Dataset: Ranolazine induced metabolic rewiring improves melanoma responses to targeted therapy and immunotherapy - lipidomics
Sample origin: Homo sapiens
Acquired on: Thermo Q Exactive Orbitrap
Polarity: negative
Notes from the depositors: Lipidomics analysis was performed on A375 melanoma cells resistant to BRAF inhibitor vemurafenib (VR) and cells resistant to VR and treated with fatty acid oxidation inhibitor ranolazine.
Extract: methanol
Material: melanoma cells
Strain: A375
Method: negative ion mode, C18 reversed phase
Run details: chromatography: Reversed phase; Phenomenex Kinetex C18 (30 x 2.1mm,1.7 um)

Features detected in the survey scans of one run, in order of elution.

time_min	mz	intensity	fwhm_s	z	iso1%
2.82	607.422	9.3e4	3	-	-
2.82	441.251	8.9e4	7	-	-
2.82	239.077	8.7e4	40	-	-
2.82	361.187	7.7e4	13	-	-
2.82	477.249	7.0e4	35	-	-
2.82	383.354	6.5e4	30	-	-
2.82	525.249	6.3e4	33	-	-
2.82	183.102	6.1e4	33	-	-
2.82	436.206	6.1e4	29	-	-
2.82	317.124	5.9e4	36	-	-
2.82	581.479	4.6e4	4	-	-
2.82	495.406	4.5e4	9	-	-
2.82	609.546	4.5e4	3	-	-
2.82	439.342	4.2e4	4	-	-
2.82	385.260	3.6e4	5	-	-
2.83	717.472	8.6e4	4	-	-
2.83	529.391	6.1e4	5	-	-
2.83	329.197	5.1e4	14	-	-
2.83	214.153	4.2e4	9	-	-
2.83	501.270	4.1e4	6	-	-
2.83	228.160	3.8e4	5	-	-
2.83	516.230	3.6e4	4	-	-
2.83	565.484	3.6e4	4	-	-
2.83	229.181	3.6e4	16	-	-
2.83	418.302	8.3e4	7	-	-
2.83	213.113	6.5e4	23	-	-
2.83	325.166	3.9e4	21	-	-
2.84	831.503	1.7e5	8	-	-
2.84	819.505	1.1e5	3	-	-
2.84	595.531	6.8e4	26	-	-
2.84	400.307	5.3e4	4	-	-
2.84	473.116	5.1e4	2	-	-
2.84	567.464	4.8e4	5	-	-
2.84	443.192	3.6e4	4	-	-
2.84	503.286	3.4e4	4	-	-
2.84	172.142	3.3e4	9	-	-
2.85	843.518	1.2e5	6	1	44
2.85	252.059	8.5e4	5	-	-
2.85	905.519	7.3e4	5	-	-
2.85	944.502	6.0e4	7	2	118
2.85	253.057	5.5e4	7	-	-
2.85	283.167	5.5e4	4	-	-
2.85	239.092	4.8e4	19	-	-
2.85	418.214	4.5e4	5	-	-
2.85	587.342	4.3e4	13	-	-
2.85	167.070	4.2e4	10	-	-
2.85	474.285	4.2e4	7	-	-
2.85	160.978	3.6e4	5	-	-
2.85	297.153	3.4e4	6	-	-
2.86	931.534	6.9e4	2	-	-
2.86	463.416	5.6e4	8	-	-
2.86	706.468	5.6e4	2	-	-
2.86	756.483	5.5e4	5	-	-
2.86	253.145	4.0e4	5	-	-
2.87	495.442	1.5e5	17	-	-
2.87	315.076	4.3e4	2	-	-
2.88	957.511	1.9e5	3	2	100
2.88	755.347	1.8e5	4	1	50
2.88	879.636	9.5e4	4	1	56
2.88	409.369	3.7e4	4	-	-
2.88	743.488	1.4e5	4	1	51
2.88	845.524	1.1e5	6	-	-
2.88	931.594	7.6e4	3	-	-
2.88	994.590	7.1e4	3	1	73
2.88	1165.722	6.5e4	3	-	-
2.88	679.397	4.3e4	3	-	-
2.88	531.281	3.9e4	7	-	-
2.90	614.359	1.0e5	14	1	45
2.90	731.535	8.1e4	4	-	-
2.90	793.503	6.2e4	7	1	68
2.90	335.296	6.1e4	4	-	-
2.90	195.102	4.3e4	21	-	-
2.90	485.277	3.7e4	5	-	-
2.90	329.197	3.3e4	3	-	-
2.90	517.301	3.2e4	4	-	-
2.90	421.310	1.2e5	3	-	-
2.90	329.288	8.2e4	14	-	-
2.90	951.512	7.4e4	6	2	76
2.90	509.457	6.5e4	18	-	-
2.90	643.435	4.9e4	6	-	-
2.90	405.213	3.9e4	10	-	-
2.92	669.604	1.3e5	3	1	47
2.92	375.293	8.1e4	14	-	-
2.92	669.451	6.7e4	5	-	-
2.92	161.913	5.5e4	13	-	-
2.92	539.468	5.2e4	7	-	-
2.93	1382.816	1.5e5	4	1	69
2.93	613.562	1.0e5	5	-	-
2.93	323.296	4.9e4	9	-	-
2.93	150.055	3.1e4	6	-	-
2.94	945.510	1.8e5	4	2	81
2.94	707.488	7.2e4	3	-	-
2.94	845.428	7.0e4	5	-	-
2.94	228.160	5.6e4	6	-	-
2.94	619.435	5.5e4	3	-	-
2.94	326.315	4.7e4	3	-	-
2.95	895.534	1.3e5	5	1	40
2.95	795.519	1.3e5	9	-	-
2.95	361.311	6.1e4	3	-	-
2.97	846.528	5.3e4	7	-	-
2.98	775.952	1.5e5	4	2	115
2.98	515.127	8.2e4	16	-	-
2.98	200.858	8.2e4	7	-	-
2.98	659.466	6.1e4	8	-	-
2.98	447.224	5.9e4	12	-	-
2.98	833.432	5.5e4	3	-	-
2.98	132.899	4.2e4	3	-	-
2.98	387.327	1.2e5	4	-	-
2.98	135.894	9.9e4	7	-	-
2.98	952.517	8.6e4	4	-	-
2.98	685.482	8.1e4	7	-	-
2.98	283.192	7.7e4	57	-	-
2.98	409.332	4.3e4	8	-	-
3.00	829.521	1.1e5	7	-	-
3.00	821.429	8.5e4	3	-	-
3.00	241.056	7.0e4	3	-	-
3.00	433.207	6.1e4	14	-	-
3.00	443.265	5.6e4	10	-	-
3.00	651.558	5.5e4	7	-	-
3.00	245.139	4.9e4	28	-	-
3.00	397.224	4.2e4	5	-	-
3.00	256.200	4.1e4	7	-	-
3.01	798.531	1.1e5	7	-	-
3.01	535.473	8.3e4	16	-	-
3.01	489.271	8.3e4	33	-	-
3.01	697.482	6.9e4	5	-	-
3.01	623.526	6.8e4	10	-	-
3.01	221.390	6.8e4	3	-	-
3.01	481.463	5.9e4	13	-	-
3.01	353.306	5.5e4	5	-	-
3.01	481.427	5.5e4	23	-	-
3.01	329.197	4.1e4	9	-	-
3.02	783.379	1.6e5	3	-	-
3.02	784.382	1.3e5	3	-	-
3.02	685.528	9.0e4	3	-	-
3.02	299.223	6.9e4	7	-	-
3.02	660.374	6.6e4	3	-	-
3.02	153.091	6.3e4	41	-	-
3.02	357.228	6.2e4	29	-	-
3.02	385.260	6.1e4	9	-	-
3.02	269.139	5.7e4	35	-	-
3.02	253.181	5.6e4	36	-	-
3.02	383.244	5.6e4	3	-	-
3.02	496.446	5.5e4	13	-	-
3.02	287.187	5.3e4	12	-	-
3.02	503.251	5.2e4	11	-	-
3.02	517.265	4.7e4	7	-	-
3.02	413.255	4.3e4	9	-	-
3.04	449.295	1.3e5	13	-	-
3.04	399.239	7.0e4	31	-	-
3.04	215.128	6.3e4	17	-	-
3.04	341.161	6.2e4	21	-	-
3.04	467.447	6.1e4	15	-	-
3.04	215.165	5.7e4	39	-	-
3.04	257.176	5.6e4	39	-	-
3.04	197.081	4.5e4	14	-	-
3.04	297.153	4.3e4	7	-	-
3.04	1436.863	1.0e5	5	-	-
3.04	1225.742	9.9e4	3	-	-
3.04	593.515	8.7e4	19	-	-
3.04	607.567	7.5e4	21	-	-
3.04	797.533	4.5e4	4	-	-
3.05	1462.879	1.6e5	4	1	79
3.05	811.963	1.3e5	4	2	84
3.05	647.467	1.1e5	3	-	-
3.05	363.327	7.9e4	3	-	-
3.06	687.498	1.2e5	3	-	-
3.06	760.947	1.1e5	3	2	84
3.06	1233.785	1.0e5	5	1	86
3.06	777.462	7.8e4	2	-	-
3.06	459.369	6.7e4	2	-	-
3.07	1022.663	1.1e5	3	-	-
3.07	148.076	5.9e4	12	-	-
3.08	577.520	9.4e4	10	-	-
3.08	327.218	5.7e4	32	-	-
3.08	517.302	5.6e4	11	-	-
3.08	353.270	5.1e4	8	-	-
3.09	699.498	1.8e5	5	-	-
3.09	327.075	1.7e5	16	-	-
3.09	225.025	1.5e5	24	-	-
3.09	686.477	1.4e5	5	-	-
3.09	240.059	1.2e5	22	-	-
3.09	723.498	9.9e4	5	-	-
3.09	589.146	9.7e4	9	-	-
3.09	241.056	8.8e4	5	-	-
3.09	539.326	6.9e4	15	-	-
3.09	433.244	6.7e4	20	-	-
3.09	1451.885	5.1e4	4	-	-
3.11	901.581	1.8e5	8	1	65
3.11	851.563	1.8e5	11	-	-
3.11	327.254	1.1e5	59	-	-
3.11	1247.801	1.1e5	5	1	85
3.11	368.361	7.5e4	7	-	-
3.11	523.473	6.9e4	16	-	-
3.11	345.192	4.5e4	5	-	-
3.12	748.947	1.4e5	3	2	93
3.12	731.945	1.3e5	4	2	96
3.12	800.465	9.4e4	6	-	-
3.12	369.192	6.2e4	21	-	-
3.12	843.482	5.5e4	3	-	-
